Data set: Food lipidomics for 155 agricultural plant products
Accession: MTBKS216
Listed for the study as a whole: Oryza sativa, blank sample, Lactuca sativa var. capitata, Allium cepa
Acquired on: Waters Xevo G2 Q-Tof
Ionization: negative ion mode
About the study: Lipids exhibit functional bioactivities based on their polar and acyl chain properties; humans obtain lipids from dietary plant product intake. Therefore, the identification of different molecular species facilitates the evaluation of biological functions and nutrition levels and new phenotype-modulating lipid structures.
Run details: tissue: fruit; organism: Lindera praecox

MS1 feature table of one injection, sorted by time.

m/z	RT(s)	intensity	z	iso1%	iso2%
127.0500	753	2.0e2	-	-	-
158.9751	753	6.6e2	-	-	-
146.9680	753	4.1e2	-	-	-
754.4266	754	1.8e2	-	-	-
142.8812	754	3.0e2	-	-	-
221.8446	754	2.7e2	-	-	-
734.4540	754	2.3e2	-	-	-
755.5346	754	2.0e2	-	-	-
137.0115	754	1.8e2	-	-	-
698.4952	754	1.7e2	-	-	-
672.4640	754	6.2e2	-	-	-
673.4820	754	3.0e2	-	-	-
124.0560	755	2.0e2	-	-	-
134.8966	755	1.6e2	-	-	-
697.4877	755	6.2e2	-	-	-
769.5752	755	1.8e2	-	-	-
693.4462	755	5.8e2	-	-	-
142.8824	755	2.2e2	-	-	-
219.8488	756	2.2e2	-	-	-
134.0395	756	1.9e2	-	-	-
300.1985	756	2.4e2	-	-	-
673.4721	757	3.7e2	-	-	-
146.9635	757	3.2e2	-	-	-
102.9344	757	1.6e2	-	-	-
139.0077	757	1.5e2	-	-	-
698.4832	757	3.3e2	-	-	-
734.4671	758	3.4e2	-	-	-
322.7100	758	4.5e2	-	-	-
123.0593	758	2.3e2	-	-	-
320.7169	759	3.9e2	-	-	-
758.4695	759	2.2e2	-	-	-
318.7139	759	1.6e2	-	-	-
756.4529	759	4.4e2	-	-	-
763.4587	759	3.3e2	-	-	-
673.4858	759	6.3e2	-	-	-
753.4097	759	1.6e2	-	-	-
698.4814	759	3.2e2	-	-	-
158.9741	760	7.3e2	-	-	-
100.9338	760	7.3e2	-	-	-
142.8870	760	2.2e2	-	-	-
107.0262	761	2.5e2	-	-	-
123.0577	761	1.6e2	-	-	-
734.4581	761	4.3e2	-	-	-
160.8453	761	1.9e2	-	-	-
219.8492	761	2.1e2	-	-	-
322.7163	762	5.1e2	-	-	-
694.4572	762	4.4e2	-	-	-
673.4646	762	4.2e2	-	-	-
758.4556	762	1.5e2	-	-	-
318.7117	762	1.6e2	-	-	-
187.9415	763	2.7e2	-	-	-
299.1990	763	3.0e2	-	-	-
162.8400	763	1.6e2	-	-	-
320.7145	764	3.2e2	-	-	-
187.8646	764	2.0e2	-	-	-
189.8590	764	1.9e2	-	-	-
694.4463	764	3.4e2	-	-	-
157.9316	764	3.3e2	-	-	-
121.0402	764	3.2e2	-	-	-
763.4524	764	4.9e2	-	-	-
101.9349	764	1.8e2	-	-	-
219.8494	765	4.2e2	-	-	-
698.4793	765	3.3e2	-	-	-
734.4556	765	1.7e2	-	-	-
693.4539	765	7.3e2	1	40	-
182.8356	765	1.7e2	-	-	-
691.4299	765	1.6e2	-	-	-
100.9311	765	3.5e2	-	-	-
190.9285	765	2.5e2	-	-	-
158.9772	766	5.1e2	-	-	-
158.8929	766	2.0e2	-	-	-
318.7179	766	2.0e2	-	-	-
134.0334	766	2.0e2	-	-	-
137.0084	766	2.0e2	-	-	-
221.8443	767	2.9e2	-	-	-
793.4232	767	2.6e2	-	-	-
769.4460	767	2.0e2	-	-	-
109.0406	768	7.2e2	-	-	-
146.9659	768	5.6e2	-	-	-
691.4408	768	2.0e2	-	-	-
160.8446	768	1.6e2	-	-	-
758.4572	768	3.8e2	-	-	-
783.5861	768	1.6e2	-	-	-
670.4474	768	3.9e2	-	-	-
320.7181	768	3.5e2	-	-	-
694.4480	768	3.0e2	-	-	-
694.4595	769	2.4e2	-	-	-
219.8458	770	4.8e2	-	-	-
261.8919	770	2.8e2	-	-	-
783.5947	770	2.1e2	-	-	-
739.4551	770	2.7e2	-	-	-
693.4560	771	5.9e2	-	-	-
130.0396	771	2.1e2	-	-	-
191.0176	771	1.5e2	-	-	-
734.4640	772	1.9e2	-	-	-
109.0389	772	4.9e2	-	-	-
674.4861	772	2.7e2	-	-	-
691.4423	772	1.9e2	-	-	-
221.8454	773	3.0e2	-	-	-
189.8613	773	2.0e2	-	-	-
699.4801	773	1.8e2	-	-	-
162.8365	773	2.3e2	-	-	-
134.0347	774	3.9e2	-	-	-
670.4631	774	3.6e2	-	-	-
197.8081	774	1.8e2	-	-	-
698.4857	774	4.8e2	-	-	-
219.8486	774	4.4e2	-	-	-
123.0570	775	2.4e2	-	-	-
673.4789	775	3.8e2	-	-	-
174.9542	775	2.9e2	-	-	-
121.0408	775	2.3e2	-	-	-
100.9329	776	3.3e2	-	-	-
693.4564	776	5.7e2	1	58	-
219.8448	777	4.6e2	-	-	-
221.8435	777	4.2e2	-	-	-
146.9656	777	2.7e2	-	-	-
142.8793	778	1.9e2	-	-	-
698.4840	778	4.6e2	-	-	-
130.9664	778	3.0e2	-	-	-
189.8577	778	3.1e2	-	-	-
131.0363	778	2.3e2	-	-	-
187.8608	778	1.9e2	-	-	-
693.4377	779	3.8e2	-	-	-
304.9149	779	2.2e2	-	-	-
148.0518	779	1.7e2	-	-	-
137.0088	779	1.9e2	-	-	-
174.9579	780	5.2e2	-	-	-
697.4777	780	3.9e2	-	-	-
320.7143	781	4.8e2	-	-	-
146.9654	781	3.8e2	-	-	-
670.4565	782	1.9e2	-	-	-
318.7264	782	1.8e2	-	-	-
130.9674	782	3.9e2	-	-	-
673.4725	782	1.8e2	-	-	-
158.9762	782	2.4e2	-	-	-
324.7164	782	1.8e2	-	-	-
669.4532	783	2.8e2	-	-	-
160.8431	783	2.0e2	-	-	-
322.7121	783	4.2e2	-	-	-
696.4722	784	4.0e2	-	-	-
174.9555	784	5.9e2	-	-	-
324.7136	784	3.8e2	-	-	-
144.8873	784	2.1e2	-	-	-
130.9675	784	3.2e2	-	-	-
144.8797	784	2.7e2	-	-	-
146.9593	785	2.1e2	-	-	-
109.0461	785	2.1e2	-	-	-
187.8592	785	2.1e2	-	-	-
221.8450	785	4.6e2	-	-	-
320.7159	785	3.2e2	-	-	-
109.0412	786	5.1e2	-	-	-
673.4816	786	2.1e2	-	-	-
321.9004	786	2.5e2	-	-	-
121.0394	786	2.1e2	-	-	-
322.7179	787	5.0e2	-	-	-
162.8408	787	3.4e2	-	-	-
693.4414	788	5.6e2	-	-	-
187.8584	788	2.6e2	-	-	-
142.8810	788	2.3e2	-	-	-
132.8671	788	5.0e2	-	-	-
148.0542	788	1.6e2	-	-	-
324.7146	788	1.7e2	-	-	-
672.4653	789	3.7e2	-	-	-
696.4797	789	3.3e2	1	53	-
669.4616	789	2.4e2	-	-	-
109.0433	790	4.9e2	-	-	-
146.9693	790	2.2e2	-	-	-
182.8371	790	1.8e2	-	-	-
695.4749	790	5.4e2	-	-	-
132.8672	790	2.8e2	-	-	-
322.7121	791	5.1e2	-	-	-
134.8658	791	2.0e2	-	-	-
109.0392	791	4.2e2	-	-	-
221.8416	791	3.2e2	-	-	-
134.0352	792	2.6e2	-	-	-
697.4739	792	2.5e2	-	-	-
320.7175	792	4.8e2	-	-	-
187.8583	792	2.4e2	-	-	-
146.9649	793	2.4e2	-	-	-
160.8436	793	2.3e2	-	-	-
221.8435	793	3.8e2	-	-	-
322.7186	793	3.5e2	-	-	-
137.0088	793	2.8e2	-	-	-
162.8389	793	2.7e2	-	-	-
142.8789	793	6.4e2	-	-	-
695.4594	793	3.8e2	-	-	-
180.9243	793	1.8e2	-	-	-
121.0402	794	3.8e2	-	-	-
189.8551	794	1.8e2	-	-	-
320.7127	794	6.8e2	-	-	-
219.8464	794	5.7e2	-	-	-
187.8617	794	3.9e2	-	-	-
693.4508	795	4.3e2	-	-	-
144.8809	795	2.0e2	-	-	-
210.9500	795	3.2e2	-	-	-
142.8834	795	3.1e2	-	-	-
148.0496	795	2.6e2	-	-	-
672.4647	795	2.1e2	-	-	-
127.0519	796	1.6e2	-	-	-
210.9433	796	3.8e2	-	-	-
